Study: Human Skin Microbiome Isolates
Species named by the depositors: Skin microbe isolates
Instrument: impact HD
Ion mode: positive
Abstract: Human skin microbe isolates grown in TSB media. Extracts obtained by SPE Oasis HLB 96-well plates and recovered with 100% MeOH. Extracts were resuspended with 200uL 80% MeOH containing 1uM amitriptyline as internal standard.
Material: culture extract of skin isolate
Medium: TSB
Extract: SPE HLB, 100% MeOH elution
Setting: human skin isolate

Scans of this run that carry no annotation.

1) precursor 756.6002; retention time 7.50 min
dominant: 276.2553,558.5225. intermediate: 259.2285,277.2583,294.2670,300.2778,396.3413,523.4698,559.5284,560.5353,576.5320,577.5386,712.3849,738.5908.

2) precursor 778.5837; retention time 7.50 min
dominant: 778.5826. minor: 198.9567,284.9947,299.0486,348.2801,355.0598,359.0183,509.4538,523.4664,725.4339,775.5879.

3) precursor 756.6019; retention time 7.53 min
dominant: 276.2554,558.5212. intermediate: 259.2280,277.2576,294.2652,300.2788,396.3392,523.4713,559.5221,560.5370,576.5314,577.5373,712.3835,738.5897.

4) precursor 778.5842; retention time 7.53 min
dominant: 778.5836. minor: 237.0934,297.0751,299.0471,355.0665,356.0661,359.0217,496.3173,523.4700,524.4714,725.4382.

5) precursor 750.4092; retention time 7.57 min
dominant: 709.3820,710.3848,711.3818,712.3865. intermediate: 198.9556,276.2581. minor: 216.9660,353.1469,695.3530,713.3920.

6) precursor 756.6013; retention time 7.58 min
dominant: 276.2552,277.2591,558.5222,712.3857. intermediate: 259.2294,294.2688,300.2776,396.3415,523.4670,559.5270,576.5300,711.3779,713.3866,738.5933.

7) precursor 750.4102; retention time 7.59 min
dominant: 709.3820,710.3860,711.3824,712.3842. intermediate: 198.9559,276.2549,353.1481. minor: 194.9851,693.3571,713.3869,750.4072.

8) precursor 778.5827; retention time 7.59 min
dominant: 778.5818. minor: 64.9399,198.9558,299.0475,355.0624,356.0540,359.0244,371.0940,496.3191,523.4703,725.4363.

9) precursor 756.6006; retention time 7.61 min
dominant: 276.2552,277.2592,712.3852. intermediate: 194.9819,259.2286,294.2675,300.2830,396.3404,523.4684,558.5218,559.5302,560.5429,576.5323,713.3931.

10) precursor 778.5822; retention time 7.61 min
dominant: 778.5832. minor: 198.9555,299.0476,355.0598,357.0635,359.0201,371.0951,523.4625,524.4773,725.4407.

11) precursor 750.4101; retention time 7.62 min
dominant: 709.3823,710.3849,711.3810,712.3857. intermediate: 353.1479. minor: 198.9556,276.2525,523.4722,693.3561,713.3839,750.4119.

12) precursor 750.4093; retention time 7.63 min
dominant: 709.3820,710.3855,711.3818. intermediate: 198.9555,712.3845. minor: 353.1454,523.4767,713.3852.

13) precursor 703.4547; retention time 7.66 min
dominant: 194.9835. intermediate: 509.4529,510.4571,703.4506. minor: 195.9875,309.1204,312.2794,531.4335,535.4670,536.4999.

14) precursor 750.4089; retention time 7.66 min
dominant: 709.3824,710.3857,711.3817,712.3830. intermediate: 353.1475. minor: 198.9547,523.4698,694.3497,713.3855.

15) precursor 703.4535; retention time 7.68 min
dominant: 194.9833,509.4539. intermediate: 510.4558,703.4512. minor: 176.9726,195.9862,531.4359,532.4367,535.4711,536.4966.

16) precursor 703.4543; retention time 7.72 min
dominant: 194.9832. intermediate: 509.4536,510.4571,703.4561. minor: 109.0714,176.9706,195.9866,283.2525,309.1200,511.4627,531.4344.

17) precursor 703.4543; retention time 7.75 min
dominant: 194.9833. intermediate: 509.4543,510.4557,703.4539. minor: 95.0543,176.9710,195.9857,511.4585,531.4374,536.5013.

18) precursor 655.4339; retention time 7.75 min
dominant: 445.2664,460.2906,461.2946,655.4343. intermediate: 283.2526,446.2639,462.3007. minor: 228.1288,284.2563,297.2646,311.2787,417.2321,443.2853,478.3090.

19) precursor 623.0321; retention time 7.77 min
dominant: 475.9875,477.9857,540.0040,558.0156,623.0304. intermediate: 331.9453,351.9507,393.9630,413.9709,415.9659,455.9829,457.9781,541.0081. minor: 289.9308.

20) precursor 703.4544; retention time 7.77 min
dominant: 194.9835. intermediate: 195.9862,509.4517,510.4565,531.4385,703.4536. minor: 511.4626.

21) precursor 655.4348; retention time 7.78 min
dominant: 445.2669,460.2909,461.2952,655.4343. intermediate: 283.2515,311.2858,446.2682,462.2972. minor: 255.1167,269.2338,297.2634,417.2354,443.2895,478.3076.

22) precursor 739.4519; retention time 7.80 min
dominant: 198.9555,739.4524. intermediate: 216.9684,287.1823,475.2372,497.2232. minor: 176.9699,194.9861,199.9571,299.2483,423.1826,476.2389,498.2301,523.4712.

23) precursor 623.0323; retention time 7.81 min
dominant: 477.9868,540.0038,558.0150,623.0316. intermediate: 289.9293,331.9456,351.9509,393.9640,413.9703,415.9648,455.9822,475.9896,541.0065. minor: 457.9795.

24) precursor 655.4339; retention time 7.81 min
dominant: 445.2650,460.2909,461.2924,655.4363. intermediate: 283.2512,297.2661,446.2654,462.3011. minor: 269.2368,284.2541,311.2816,360.1812,417.2349,443.2896.

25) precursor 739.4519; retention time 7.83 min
dominant: 198.9552,739.4519. intermediate: 216.9673,287.1823,475.2389,497.2224. minor: 176.9712,199.9598,423.1839,476.2434,498.2267.

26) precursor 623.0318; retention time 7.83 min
dominant: 477.9844,540.0037,558.0131,623.0317. intermediate: 289.9289,331.9437,393.9640,413.9696,415.9651,455.9818,475.9884,541.0070. minor: 269.9214,351.9513.

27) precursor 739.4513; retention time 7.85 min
dominant: 198.9554,739.4536. intermediate: 216.9676,475.2387,497.2231. minor: 176.9704,199.9601,287.1856,299.2452,423.1803,476.2418,498.2213,523.4687,665.4188.

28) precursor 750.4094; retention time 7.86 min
dominant: 709.3813,710.3851,711.3820,712.3846. minor: 693.3503,713.3856.

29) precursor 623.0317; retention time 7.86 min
dominant: 475.9885,477.9850,540.0038,558.0145,623.0319. intermediate: 289.9314,331.9437,351.9521,393.9619,413.9709,415.9668,455.9821,541.0034. minor: 353.9460.

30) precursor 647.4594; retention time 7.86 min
dominant: 347.1678,441.2864,647.4580. intermediate: 147.0927,291.1029,403.2306,608.4191. minor: 133.0763,189.1429,348.1724,385.2223,442.2910,591.3979,609.4209.

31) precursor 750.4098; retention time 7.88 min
dominant: 709.3829,710.3859,711.3831,712.3828. minor: 198.9560,713.3845.

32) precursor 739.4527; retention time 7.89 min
dominant: 198.9551,739.4527. intermediate: 216.9665,423.1825,475.2398,497.2220. minor: 176.9713,199.9598,287.1826,476.2451,498.2273,523.4705,721.4343.

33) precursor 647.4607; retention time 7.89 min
dominant: 441.2881,647.4589. intermediate: 147.0920,291.1011,347.1677,442.2953,608.4219. minor: 189.1431,348.1729,385.2236,423.2029,591.3932,592.3928,609.4237.

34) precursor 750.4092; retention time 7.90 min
dominant: 709.3821,710.3853,711.3822,712.3849. minor: 693.3531,713.3893.

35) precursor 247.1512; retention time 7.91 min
dominant: 124.0597,148.0634. intermediate: 107.0307,125.0619,165.0905. minor: 83.0257,149.0642.

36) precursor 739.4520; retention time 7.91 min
dominant: 198.9549,739.4529. intermediate: 216.9667,475.2389,497.2201. minor: 176.9708,199.9593,287.1837,299.2468,423.1818,476.2427,498.2257,523.4708.

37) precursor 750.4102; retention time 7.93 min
dominant: 709.3829,710.3860,711.3826,712.3842. minor: 713.3859.

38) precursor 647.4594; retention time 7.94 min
dominant: 347.1683,441.2869,647.4606. intermediate: 147.0926,291.1016,348.1723,442.2950,608.4142. minor: 124.9924,189.1422,292.1054,591.3784,609.4211,645.3669.

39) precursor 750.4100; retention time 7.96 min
dominant: 709.3824,710.3856,711.3818,712.3855. minor: 693.3521,713.3879.

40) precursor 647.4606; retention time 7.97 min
dominant: 647.4589. intermediate: 147.0922,291.1042,347.1698,348.1754,441.2896,442.2922. minor: 189.1406,235.0370,385.2217,403.2262,591.4005,608.4350,645.3655.

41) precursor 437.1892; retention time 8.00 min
dominant: 437.1902. intermediate: 90.9464,123.0193,267.1011,435.1889,435.2678.

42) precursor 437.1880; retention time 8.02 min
dominant: 437.1870. intermediate: 229.1383,303.1067,435.2093.

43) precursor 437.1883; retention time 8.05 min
dominant: 437.1869. intermediate: 123.0163,229.1376,435.2194. minor: 183.1306.

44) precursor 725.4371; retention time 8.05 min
dominant: 194.9837,198.9556,685.4369,725.4379. intermediate: 216.9675,423.1793,461.2199,558.4831,686.4382. minor: 90.9437,409.1608,535.4647,651.4012,722.4620.

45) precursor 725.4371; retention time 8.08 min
dominant: 194.9830,198.9549,725.4357. intermediate: 176.9702,461.2163,475.2430,535.4677,685.4372,686.4437. minor: 207.1991,299.2514,409.1618,483.2077,722.4982.

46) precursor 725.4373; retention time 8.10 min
dominant: 194.9839,198.9556,685.4352,725.4370. intermediate: 216.9657,273.1691,483.2115,535.4694,686.4435. minor: 176.9685,409.1671,461.2290,475.2349,536.4850.

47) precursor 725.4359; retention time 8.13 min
dominant: 194.9841,198.9557,725.4349. intermediate: 176.9707,216.9680,475.2328,535.4680,685.4397,686.4356. minor: 287.1795,461.2301,497.2212,722.4681,722.5071.

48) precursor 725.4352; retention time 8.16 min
dominant: 194.9830,198.9548,725.4364. intermediate: 216.9658,299.2463,461.2149,475.2374,558.4860,685.4390. minor: 497.2190,535.4694,537.4902,686.4460,723.4068.

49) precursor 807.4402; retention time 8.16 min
dominant: 739.4537,740.4561. intermediate: 198.9551,741.4586. minor: 216.9674,437.1889,497.2218,523.4646,739.3710.

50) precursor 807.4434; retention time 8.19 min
dominant: 198.9551,739.4493,740.4579. intermediate: 741.4554. minor: 207.9383,216.9703,226.9334,475.2426,497.2270,498.2209,725.4332,742.4883,804.5361,807.4412.

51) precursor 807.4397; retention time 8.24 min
dominant: 198.9556,739.4519,740.4546. intermediate: 640.5031,741.4604. minor: 199.9600,216.9023,216.9683,475.2319,639.5003,751.4507,805.5823,807.4452.

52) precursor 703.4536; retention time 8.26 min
dominant: 194.9832. intermediate: 509.4563,531.4378,703.4556. minor: 123.0871,195.9870,495.2613,510.4489,511.4541,551.3305,607.3922,639.4987,663.4508.

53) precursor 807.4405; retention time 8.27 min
dominant: 198.9547,739.4512,740.4540. intermediate: 639.4963,741.4586. minor: 216.9684,226.9353,437.1962,497.2188,640.5006,725.4351,742.4605,805.3606,805.5815.

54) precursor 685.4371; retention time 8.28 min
dominant: 685.4366.

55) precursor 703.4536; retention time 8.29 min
dominant: 194.9833. intermediate: 495.2652,509.4471,510.4605,551.3239,607.3901,663.4537,703.4562. minor: 176.9702,195.9868,531.4415,532.4443,639.5029,701.4020.

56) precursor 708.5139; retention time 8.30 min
dominant: 439.1958,495.2607,496.2658,551.3276,552.3297,607.3900,608.3942,663.4542,664.4564. intermediate: 194.9826,523.4669,553.3318,639.5010,705.4700.

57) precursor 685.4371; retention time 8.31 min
dominant: 685.4368.

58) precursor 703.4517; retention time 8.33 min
dominant: 194.9834,551.3267,607.3913. intermediate: 495.2634,509.4517,510.4583,663.4542,701.4146,703.4521. minor: 195.9865,439.1943,511.4582,531.4360,639.4990.

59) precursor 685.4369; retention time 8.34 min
dominant: 685.4371.

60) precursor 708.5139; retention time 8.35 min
dominant: 495.2643,551.3251,552.3303,607.3900,608.3941,663.4537,664.4582. intermediate: 194.9845,439.1960,496.2659,523.4706,553.3361,609.3934,705.4652.
